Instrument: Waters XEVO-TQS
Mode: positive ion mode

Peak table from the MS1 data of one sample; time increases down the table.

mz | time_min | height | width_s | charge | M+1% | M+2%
622.106 | 6.12 | 1.2e7 | 16 | - | - | -
833.330 | 6.12 | 1.2e7 | 18 | - | - | -
358.249 | 6.14 | 1.3e7 | 32 | - | - | -
799.727 | 6.16 | 1.2e7 | 7 | - | - | -
401.971 | 6.17 | 1.3e7 | 8 | - | - | -
445.949 | 6.17 | 1.3e7 | 12 | - | - | -
621.978 | 6.17 | 1.3e7 | 7 | - | - | -
833.266 | 6.17 | 1.1e7 | 12 | - | - | -
577.876 | 6.21 | 1.4e7 | 30 | - | - | -
145.003 | 6.21 | 1.3e7 | 22 | - | - | -
445.885 | 6.21 | 1.3e7 | 7 | - | - | -
339.749 | 6.21 | 1.3e7 | 12 | - | - | -
761.131 | 6.23 | 1.3e7 | 37 | - | - | -
833.458 | 6.26 | 1.2e7 | 5 | - | - | -
609.753 | 6.28 | 1.4e7 | 12 | - | - | -
489.861 | 6.28 | 1.2e7 | 7 | - | - | -
761.195 | 6.30 | 1.3e7 | 30 | - | - | -
622.106 | 6.31 | 1.3e7 | 14 | - | - | -
402.099 | 6.35 | 1.3e7 | 12 | - | - | -
145.131 | 6.35 | 1.3e7 | 11 | - | - | -
402.227 | 6.39 | 1.4e7 | 6 | - | - | -
751.018 | 6.39 | 1.3e7 | 11 | - | - | -
621.914 | 6.40 | 1.3e7 | 12 | - | - | -
832.626 | 6.42 | 1.5e7 | 89 | - | - | -
832.754 | 6.42 | 1.4e7 | 57 | - | - | -
686.435 | 6.42 | 1.3e7 | 19 | - | - | -
144.747 | 6.42 | 1.2e7 | 13 | - | - | -
832.818 | 6.44 | 1.5e7 | 48 | - | - | -
578.452 | 6.44 | 1.2e7 | 7 | - | - | -
686.307 | 6.46 | 1.5e7 | 150 | - | - | -
489.989 | 6.46 | 1.4e7 | 29 | - | - | -
832.946 | 6.46 | 1.4e7 | 108 | - | - | -
831.538 | 6.46 | 1.3e7 | 11 | - | - | -
760.939 | 6.47 | 1.5e7 | 161 | - | - | -
832.690 | 6.47 | 1.4e7 | 40 | - | - | -
542.222 | 6.47 | 1.1e7 | 7 | - | - | -
622.170 | 6.49 | 1.4e7 | 32 | - | - | -
609.817 | 6.49 | 1.3e7 | 5 | - | - | -
402.035 | 6.49 | 1.3e7 | 10 | - | - | -
750.890 | 6.49 | 1.3e7 | 8 | - | - | -
356.393 | 6.49 | 1.3e7 | 8 | - | - | -
622.042 | 6.49 | 1.3e7 | 7 | - | - | -
490.309 | 6.51 | 1.4e7 | 11 | - | - | -
761.195 | 6.51 | 1.4e7 | 16 | - | - | -
622.234 | 6.51 | 1.4e7 | 33 | - | - | -
798.319 | 6.51 | 1.3e7 | 16 | - | - | -
609.945 | 6.53 | 1.4e7 | 42 | - | - | -
686.371 | 6.54 | 1.5e7 | 49 | - | - | -
610.073 | 6.54 | 1.4e7 | 23 | - | - | -
799.919 | 6.54 | 1.2e7 | 6 | - | - | -
799.535 | 6.56 | 1.4e7 | 147 | - | - | -
799.599 | 6.58 | 1.3e7 | 7 | - | - | -
751.018 | 6.58 | 1.3e7 | 7 | - | - | -
402.099 | 6.58 | 1.3e7 | 16 | - | - | -
751.082 | 6.58 | 1.2e7 | 10 | - | - | -
268.434 | 6.60 | 1.3e7 | 29 | - | - | -
402.355 | 6.61 | 1.3e7 | 19 | - | - | -
750.826 | 6.61 | 1.3e7 | 7 | - | - | -
577.812 | 6.65 | 1.3e7 | 7 | - | - | -
831.538 | 6.67 | 1.4e7 | 12 | - | - | -
490.245 | 6.67 | 1.3e7 | 15 | - | - | -
239.818 | 6.70 | 1.4e7 | 19 | - | - | -
459.839 | 6.70 | 1.2e7 | 7 | - | - | -
761.131 | 6.72 | 1.3e7 | 23 | - | - | -
832.562 | 6.72 | 1.3e7 | 15 | - | - | -
832.882 | 6.76 | 1.5e7 | 17 | - | - | -
533.837 | 6.76 | 1.3e7 | 14 | - | - | -
666.272 | 6.77 | 1.3e7 | 11 | - | - | -
490.181 | 6.79 | 1.4e7 | 38 | - | - | -
610.073 | 6.79 | 1.3e7 | 15 | - | - | -
490.245 | 6.81 | 1.4e7 | 6 | - | - | -
446.013 | 6.83 | 1.4e7 | 35 | - | - | -
402.035 | 6.83 | 1.3e7 | 15 | - | - | -
489.861 | 6.83 | 1.2e7 | 10 | - | - | -
402.291 | 6.84 | 1.5e7 | 37 | - | - | -
832.626 | 6.84 | 1.4e7 | 11 | - | - | -
666.144 | 6.84 | 1.3e7 | 43 | - | - | -
489.925 | 6.86 | 1.3e7 | 10 | - | - | -
445.885 | 6.86 | 1.3e7 | 16 | - | - | -
490.309 | 6.88 | 1.4e7 | 10 | - | - | -
609.945 | 6.88 | 1.2e7 | 7 | - | - | -
343.910 | 6.88 | 1.2e7 | 21 | - | - | -
446.141 | 6.90 | 1.3e7 | 4 | - | - | -
430.329 | 6.90 | 1.2e7 | 7 | - | - | -
710.246 | 6.90 | 1.1e7 | 13 | - | - | -
144.683 | 6.91 | 1.2e7 | 7 | - | - | -
144.811 | 6.91 | 1.2e7 | 8 | - | - | -
799.471 | 6.93 | 1.3e7 | 7 | - | - | -
799.215 | 6.93 | 1.3e7 | 15 | - | - | -
534.477 | 6.95 | 1.3e7 | 6 | - | - | -
709.990 | 6.95 | 1.3e7 | 10 | - | - | -
621.850 | 6.98 | 1.4e7 | 12 | - | - | -
710.182 | 6.98 | 1.3e7 | 6 | - | - | -
180.535 | 7.02 | 1.2e7 | 17 | - | - | -
710.118 | 7.04 | 1.4e7 | 11 | - | - | -
402.099 | 7.06 | 1.4e7 | 55 | - | - | -
798.319 | 7.06 | 1.2e7 | 10 | - | - | -
799.151 | 7.09 | 1.5e7 | 30 | - | - | -
251.277 | 7.11 | 1.2e7 | 6 | - | - | -
761.259 | 7.14 | 1.3e7 | 21 | - | - | -
445.821 | 7.18 | 1.2e7 | 11 | - | - | -
402.163 | 7.20 | 1.3e7 | 18 | - | - | -
750.570 | 7.20 | 1.3e7 | 21 | - | - | -
145.067 | 7.20 | 1.2e7 | 8 | - | - | -
665.888 | 7.20 | 1.2e7 | 7 | - | - | -
446.077 | 7.21 | 1.4e7 | 31 | - | - | -
356.521 | 7.21 | 1.3e7 | 14 | - | - | -
268.434 | 7.25 | 1.3e7 | 18 | - | - | -
489.797 | 7.27 | 1.3e7 | 7 | - | - | -
145.003 | 7.27 | 1.3e7 | 7 | - | - | -
251.277 | 7.28 | 1.3e7 | 6 | - | - | -
761.131 | 7.30 | 1.4e7 | 37 | - | - | -
710.310 | 7.30 | 1.4e7 | 20 | - | - | -
144.747 | 7.30 | 1.2e7 | 5 | - | - | -
487.749 | 7.32 | 1.4e7 | 10 | - | - | -
430.457 | 7.34 | 1.3e7 | 24 | - | - | -
430.393 | 7.34 | 1.3e7 | 12 | - | - | -
402.227 | 7.36 | 1.3e7 | 20 | - | - | -
446.269 | 7.36 | 1.3e7 | 10 | - | - | -
402.035 | 7.37 | 1.3e7 | 16 | - | - | -
180.599 | 7.41 | 1.3e7 | 10 | - | - | -
710.246 | 7.41 | 1.3e7 | 18 | - | - | -
339.365 | 7.43 | 1.5e7 | 63 | - | - | -
446.141 | 7.43 | 1.2e7 | 8 | - | - | -
342.181 | 7.44 | 1.3e7 | 36 | - | - | -
161.584 | 7.50 | 1.4e7 | 24 | - | - | -
533.709 | 7.50 | 1.3e7 | 8 | - | - | -
754.218 | 7.53 | 1.3e7 | 13 | - | - | -
754.026 | 7.55 | 1.2e7 | 6 | - | - | -
446.013 | 7.58 | 1.5e7 | 109 | - | - | -
145.131 | 7.58 | 1.4e7 | 28 | - | - | -
344.038 | 7.58 | 1.3e7 | 28 | - | - | -
446.269 | 7.60 | 1.4e7 | 29 | - | - | -
401.907 | 7.60 | 1.3e7 | 13 | - | - | -
343.974 | 7.62 | 1.5e7 | 68 | - | - | -
326.305 | 7.62 | 1.4e7 | 12 | - | - | -
326.561 | 7.62 | 1.4e7 | 35 | - | - | -
710.374 | 7.62 | 1.3e7 | 20 | - | - | -
490.437 | 7.62 | 1.3e7 | 24 | - | - | -
326.369 | 7.64 | 1.3e7 | 24 | - | - | -
709.862 | 7.64 | 1.2e7 | 10 | - | - | -
117.857 | 7.69 | 1.4e7 | 25 | - | - | -
430.393 | 7.69 | 1.2e7 | 14 | - | - | -
387.824 | 7.71 | 1.4e7 | 10 | - | - | -
343.654 | 7.71 | 1.4e7 | 62 | - | - | -
343.590 | 7.71 | 1.2e7 | 16 | - | - | -
446.205 | 7.73 | 1.4e7 | 94 | - | - | -
402.035 | 7.73 | 1.2e7 | 7 | - | - | -
144.683 | 7.74 | 1.2e7 | 6 | - | - | -
325.089 | 7.76 | 1.2e7 | 6 | - | - | -
750.698 | 7.78 | 1.4e7 | 91 | - | - | -
751.274 | 7.78 | 1.3e7 | 15 | - | - | -
322.849 | 7.78 | 1.2e7 | 14 | - | - | -
750.570 | 7.80 | 1.5e7 | 15 | - | - | -
118.305 | 7.80 | 1.4e7 | 5 | - | - | -
326.882 | 7.80 | 1.4e7 | 46 | - | - | -
446.077 | 7.80 | 1.4e7 | 90 | - | - | -
326.946 | 7.80 | 1.4e7 | 43 | - | - | -
754.282 | 7.80 | 1.4e7 | 11 | - | - | -
322.913 | 7.80 | 1.3e7 | 7 | - | - | -
445.885 | 7.81 | 1.3e7 | 15 | - | - | -
666.464 | 7.81 | 1.3e7 | 8 | - | - | -
685.347 | 7.83 | 1.4e7 | 21 | - | - | -
402.099 | 7.83 | 1.3e7 | 12 | - | - | -
430.521 | 7.83 | 1.2e7 | 10 | - | - | -
750.634 | 7.85 | 1.5e7 | 76 | - | - | -
144.747 | 7.87 | 1.5e7 | 97 | - | - | -
344.038 | 7.87 | 1.3e7 | 5 | - | - | -
754.090 | 7.88 | 1.4e7 | 86 | - | - | -
665.824 | 7.88 | 1.3e7 | 19 | - | - | -
489.733 | 7.90 | 1.4e7 | 83 | - | - | -
322.592 | 7.90 | 1.3e7 | 5 | - | - | -
665.760 | 7.90 | 1.3e7 | 26 | - | - | -
326.690 | 7.90 | 1.2e7 | 38 | - | - | -
459.775 | 7.90 | 1.2e7 | 6 | - | - | -
326.626 | 7.92 | 1.5e7 | 58 | - | - | -
161.584 | 7.92 | 1.5e7 | 71 | - | - | -
621.722 | 7.92 | 1.4e7 | 32 | - | - | -
326.818 | 7.94 | 1.3e7 | 18 | - | - | -
533.709 | 7.96 | 1.4e7 | 80 | - | - | -
622.426 | 7.97 | 1.5e7 | 129 | - | - | -
666.400 | 7.97 | 1.5e7 | 107 | - | - | -
145.131 | 7.97 | 1.4e7 | 73 | - | - | -
686.115 | 7.97 | 1.4e7 | 7 | - | - | -
710.310 | 7.99 | 1.5e7 | 80 | - | - | -
402.227 | 8.01 | 1.4e7 | 28 | - | - | -
709.925 | 8.03 | 1.4e7 | 69 | - | - | -
240.266 | 8.03 | 1.3e7 | 23 | - | - | -
327.010 | 8.03 | 1.3e7 | 34 | - | - | -
401.971 | 8.03 | 1.2e7 | 8 | - | - | -
145.195 | 8.04 | 1.3e7 | 72 | - | - | -
162.289 | 8.04 | 1.3e7 | 21 | - | - | -
340.133 | 8.06 | 1.4e7 | 11 | - | - | -
180.791 | 8.08 | 1.5e7 | 75 | - | - | -
326.369 | 8.08 | 1.4e7 | 7 | - | - | -
322.721 | 8.08 | 1.4e7 | 57 | - | - | -
326.561 | 8.10 | 1.3e7 | 19 | - | - | -
322.785 | 8.11 | 1.5e7 | 62 | - | - | -
751.082 | 8.11 | 1.4e7 | 57 | - | - | -
709.798 | 8.13 | 1.2e7 | 12 | - | - | -
402.099 | 8.13 | 1.2e7 | 55 | - | - | -
233.480 | 8.15 | 1.4e7 | 72 | - | - | -
180.727 | 8.15 | 1.4e7 | 36 | - | - | -
754.346 | 8.15 | 1.3e7 | 54 | - | - | -
402.035 | 8.15 | 1.2e7 | 37 | - | - | -
446.141 | 8.17 | 1.4e7 | 90 | - | - | -
326.433 | 8.17 | 1.4e7 | 48 | - | - | -
754.218 | 8.17 | 1.4e7 | 79 | - | - | -
325.089 | 8.17 | 1.3e7 | 21 | - | - | -
144.619 | 8.17 | 1.3e7 | 13 | - | - | -
753.898 | 8.17 | 1.2e7 | 11 | - | - | -
751.274 | 8.17 | 1.1e7 | 8 | - | - | -
686.115 | 8.18 | 1.1e7 | 6 | - | - | -
621.722 | 8.20 | 1.5e7 | 54 | - | - | -
326.754 | 8.20 | 1.4e7 | 60 | - | - | -
402.291 | 8.20 | 1.2e7 | 14 | - | - | -
754.154 | 8.22 | 1.5e7 | 81 | - | - | -
753.962 | 8.25 | 1.3e7 | 32 | - | - | -
239.946 | 8.25 | 1.2e7 | 12 | - | - | -
401.971 | 8.27 | 1.4e7 | 11 | - | - | -
490.501 | 8.27 | 1.3e7 | 11 | - | - | -
387.952 | 8.27 | 1.1e7 | 14 | - | - | -
344.038 | 8.29 | 1.2e7 | 15 | - | - | -
750.570 | 8.29 | 1.2e7 | 7 | - | - | -
760.427 | 8.31 | 1.3e7 | 12 | - | - | -
402.355 | 8.33 | 1.3e7 | 7 | - | - | -
388.464 | 8.33 | 1.2e7 | 15 | - | - | -
445.757 | 8.33 | 1.2e7 | 22 | - | - | -
233.544 | 8.34 | 1.5e7 | 88 | - | - | -
709.862 | 8.34 | 1.3e7 | 58 | - | - | -
322.528 | 8.36 | 1.1e7 | 12 | - | - | -
144.811 | 8.38 | 1.5e7 | 105 | - | - | -
343.590 | 8.38 | 1.2e7 | 13 | - | - | -
144.875 | 8.40 | 1.5e7 | 128 | - | - | -
145.067 | 8.40 | 1.5e7 | 105 | - | - | -
235.464 | 8.40 | 1.2e7 | 38 | - | - | -
149.740 | 8.40 | 1.1e7 | 14 | - | - | -
144.683 | 8.41 | 1.4e7 | 35 | - | - | -
753.834 | 8.41 | 1.3e7 | 13 | - | - | -
798.319 | 8.41 | 1.2e7 | 37 | - | - | -
709.733 | 8.41 | 1.2e7 | 6 | - | - | -
533.645 | 8.41 | 1.1e7 | 13 | - | - | -
622.618 | 8.41 | 1.1e7 | 8 | - | - | -
750.570 | 8.43 | 1.0e7 | 7 | - | - | -
515.530 | 8.45 | 1.1e7 | 13 | - | - | -
326.433 | 8.47 | 1.2e7 | 13 | - | - | -
666.528 | 8.47 | 1.2e7 | 40 | - | - | -
339.365 | 8.47 | 1.1e7 | 33 | - | - | -
487.109 | 8.47 | 1.1e7 | 14 | - | - | -
754.474 | 8.47 | 1.0e7 | 23 | - | - | -
622.554 | 8.48 | 1.4e7 | 39 | - | - | -
445.885 | 8.48 | 1.3e7 | 47 | - | - | -
665.824 | 8.48 | 1.3e7 | 64 | - | - | -
322.656 | 8.48 | 1.1e7 | 25 | - | - | -
754.282 | 8.50 | 1.4e7 | 65 | - | - | -
234.184 | 8.50 | 1.3e7 | 58 | - | - | -
534.541 | 8.50 | 1.3e7 | 42 | - | - | -
798.191 | 8.50 | 1.0e7 | 11 | - | - | -
710.182 | 8.52 | 1.5e7 | 120 | - | - | -
489.669 | 8.52 | 1.2e7 | 28 | - | - | -
239.946 | 8.52 | 1.1e7 | 10 | - | - | -
754.410 | 8.54 | 1.5e7 | 52 | - | - | -
754.026 | 8.54 | 1.4e7 | 58 | - | - | -
486.853 | 8.54 | 1.2e7 | 15 | - | - | -
326.818 | 8.54 | 1.1e7 | 15 | - | - | -
665.696 | 8.54 | 1.1e7 | 23 | - | - | -
446.269 | 8.55 | 1.4e7 | 58 | - | - | -
402.355 | 8.55 | 1.1e7 | 8 | - | - | -
162.289 | 8.57 | 1.3e7 | 30 | - | - | -
326.626 | 8.57 | 1.2e7 | 14 | - | - | -
798.255 | 8.57 | 1.1e7 | 10 | - | - | -
343.718 | 8.57 | 1.1e7 | 15 | - | - | -
164.017 | 8.57 | 1.1e7 | 19 | - | - | -
322.977 | 8.57 | 1.0e7 | 11 | - | - | -
515.082 | 8.59 | 1.2e7 | 7 | - | - | -
326.946 | 8.59 | 1.1e7 | 12 | - | - | -
267.410 | 8.59 | 1.1e7 | 11 | - | - | -
326.561 | 8.61 | 1.3e7 | 20 | - | - | -
181.303 | 8.63 | 1.3e7 | 21 | - | - | -
326.369 | 8.63 | 1.2e7 | 11 | - | - | -
180.599 | 8.63 | 1.0e7 | 18 | - | - | -
665.760 | 8.64 | 1.3e7 | 42 | - | - | -
334.692 | 8.64 | 1.1e7 | 7 | - | - | -
236.168 | 8.66 | 1.3e7 | 36 | - | - | -
709.733 | 8.66 | 1.2e7 | 7 | - | - | -
144.619 | 8.66 | 1.1e7 | 35 | - | - | -
343.974 | 8.66 | 1.1e7 | 18 | - | - | -
150.253 | 8.68 | 1.5e7 | 53 | - | - | -
270.290 | 8.68 | 1.0e7 | 8 | - | - | -
709.798 | 8.70 | 1.3e7 | 47 | - | - | -
180.727 | 8.71 | 1.5e7 | 29 | - | - | -
387.952 | 8.71 | 1.0e7 | 15 | - | - | -
180.663 | 8.73 | 1.5e7 | 44 | - | - | -
179.382 | 8.73 | 1.3e7 | 20 | - | - | -
326.626 | 8.73 | 1.2e7 | 6 | - | - | -
326.882 | 8.73 | 1.2e7 | 30 | - | - | -
798.063 | 8.73 | 1.1e7 | 39 | - | - | -
388.400 | 8.73 | 1.1e7 | 11 | - | - | -
578.644 | 8.73 | 1.1e7 | 10 | - | - | -
759.339 | 8.73 | 1.0e7 | 5 | - | - | -
240.394 | 8.75 | 1.2e7 | 11 | - | - | -
325.089 | 8.75 | 9.4e6 | 10 | - | - | -
402.163 | 8.78 | 1.4e7 | 33 | - | - | -
710.374 | 8.80 | 1.3e7 | 67 | - | - | -
117.729 | 8.80 | 1.3e7 | 22 | - | - | -
709.733 | 8.80 | 9.6e6 | 6 | - | - | -
753.962 | 8.82 | 1.3e7 | 12 | - | - | -
490.501 | 8.82 | 1.2e7 | 20 | - | - | -
402.355 | 8.82 | 1.1e7 | 20 | - | - | -
401.907 | 8.82 | 9.8e6 | 16 | - | - | -
753.898 | 8.84 | 1.5e7 | 36 | - | - | -
578.580 | 8.84 | 1.3e7 | 44 | - | - | -
401.971 | 8.84 | 1.2e7 | 38 | - | - | -
239.946 | 8.84 | 1.1e7 | 17 | - | - | -
798.447 | 8.87 | 1.3e7 | 12 | - | - | -
753.770 | 8.87 | 1.1e7 | 12 | - | - | -
235.464 | 8.87 | 1.0e7 | 10 | - | - | -
117.793 | 8.89 | 1.5e7 | 26 | - | - | -
798.511 | 8.89 | 1.1e7 | 10 | - | - | -
402.035 | 8.89 | 1.1e7 | 12 | - | - | -
753.834 | 8.89 | 1.0e7 | 18 | - | - | -
401.843 | 8.89 | 1.0e7 | 11 | - | - | -
252.365 | 8.91 | 1.3e7 | 21 | - | - | -
577.684 | 8.91 | 1.3e7 | 53 | - | - | -
402.291 | 8.91 | 1.3e7 | 17 | - | - | -
798.255 | 8.91 | 1.2e7 | 17 | - | - | -
445.949 | 8.93 | 1.5e7 | 60 | - | - | -
149.804 | 8.93 | 1.4e7 | 65 | - | - | -
388.016 | 8.94 | 1.3e7 | 23 | - | - | -
359.594 | 8.94 | 9.9e6 | 5 | - | - | -
446.333 | 9.00 | 1.4e7 | 65 | - | - | -
578.516 | 9.01 | 1.5e7 | 75 | - | - | -
240.010 | 9.08 | 1.4e7 | 41 | - | - | -
402.227 | 9.08 | 1.3e7 | 53 | - | - | -
750.698 | 9.08 | 1.3e7 | 28 | - | - | -
240.266 | 9.12 | 1.5e7 | 41 | - | - | -
750.634 | 9.12 | 1.4e7 | 12 | - | - | -
751.146 | 9.12 | 1.4e7 | 8 | - | - | -
322.721 | 9.14 | 1.5e7 | 10 | - | - | -
611.545 | 9.17 | 1.5e7 | 7 | - | - | -
343.974 | 9.17 | 1.5e7 | 21 | - | - | -
611.609 | 9.17 | 1.5e7 | 5 | - | - | -
324.449 | 9.17 | 1.4e7 | 13 | - | - | -
611.481 | 9.17 | 1.4e7 | 7 | - | - | -
751.018 | 9.19 | 1.5e7 | 28 | - | - | -
326.498 | 9.21 | 1.5e7 | 110 | - | - | -
322.849 | 9.21 | 1.4e7 | 79 | - | - | -
343.846 | 9.21 | 1.4e7 | 34 | - | - | -
359.018 | 9.63 | 1.4e7 | 12 | - | - | -
358.633 | 9.65 | 1.5e7 | 4 | - | - | -
761.579 | 9.91 | 1.4e7 | 16 | - | - | -
541.902 | 10.34 | 1.5e7 | 7 | - | - | -
836.018 | 10.44 | 1.5e7 | 10 | - | - | -
402.419 | 10.67 | 1.5e7 | 5 | - | - | -
326.305 | 10.69 | 1.5e7 | 10 | - | - | -
268.306 | 10.88 | 1.5e7 | 17 | - | - | -
402.419 | 10.88 | 1.4e7 | 4 | - | - | -
761.131 | 10.99 | 1.5e7 | 20 | - | - | -
326.241 | 11.11 | 1.4e7 | 5 | - | - | -
834.866 | 11.15 | 1.5e7 | 16 | - | - | -
834.930 | 11.17 | 1.4e7 | 10 | - | - | -
834.994 | 11.17 | 1.4e7 | 10 | - | - | -
535.373 | 11.18 | 1.5e7 | 8 | - | - | -
761.195 | 11.18 | 1.4e7 | 8 | - | - | -
402.419 | 11.20 | 1.5e7 | 30 | - | - | -
761.067 | 11.31 | 1.5e7 | 11 | - | - | -
487.941 | 11.34 | 1.5e7 | 10 | - | - | -
402.035 | 11.34 | 1.4e7 | 18 | - | - | -
268.370 | 11.36 | 1.5e7 | 14 | - | - | -
401.971 | 11.39 | 1.4e7 | 8 | - | - | -
402.227 | 11.41 | 1.5e7 | 10 | - | - | -
570.771 | 11.43 | 1.5e7 | 22 | - | - | -
834.866 | 11.52 | 1.4e7 | 10 | - | - | -
268.114 | 11.54 | 1.4e7 | 6 | - | - | -
326.113 | 11.55 | 1.5e7 | 33 | - | - | -
326.241 | 11.55 | 1.4e7 | 19 | - | - | -
834.674 | 11.59 | 1.5e7 | 7 | - | - | -
268.306 | 11.61 | 1.5e7 | 25 | - | - | -
402.483 | 11.61 | 1.3e7 | 19 | - | - | -
402.227 | 11.66 | 1.4e7 | 19 | - | - | -
834.738 | 11.69 | 1.4e7 | 11 | - | - | -
516.746 | 11.69 | 1.3e7 | 10 | - | - | -
326.498 | 11.82 | 1.4e7 | 33 | - | - | -
402.483 | 11.82 | 1.3e7 | 6 | - | - | -
326.049 | 11.84 | 1.1e7 | 6 | - | - | -
687.203 | 11.85 | 1.5e7 | 73 | - | - | -
487.941 | 11.85 | 1.5e7 | 26 | - | - | -
760.939 | 11.85 | 1.3e7 | 29 | - | - | -
760.875 | 11.89 | 1.4e7 | 8 | - | - | -
326.561 | 11.89 | 1.2e7 | 8 | - | - | -
570.771 | 11.91 | 1.3e7 | 10 | - | - | -
687.267 | 11.96 | 1.4e7 | 18 | - | - | -
761.067 | 11.96 | 1.2e7 | 14 | - | - | -
239.754 | 11.98 | 1.5e7 | 14 | - | - | -
267.922 | 11.99 | 1.2e7 | 8 | - | - | -
268.370 | 12.01 | 1.4e7 | 18 | - | - | -
268.434 | 12.01 | 1.2e7 | 11 | - | - | -
488.005 | 12.03 | 1.2e7 | 7 | - | - | -
268.050 | 12.05 | 1.5e7 | 18 | - | - | -
571.347 | 12.06 | 1.5e7 | 8 | - | - | -
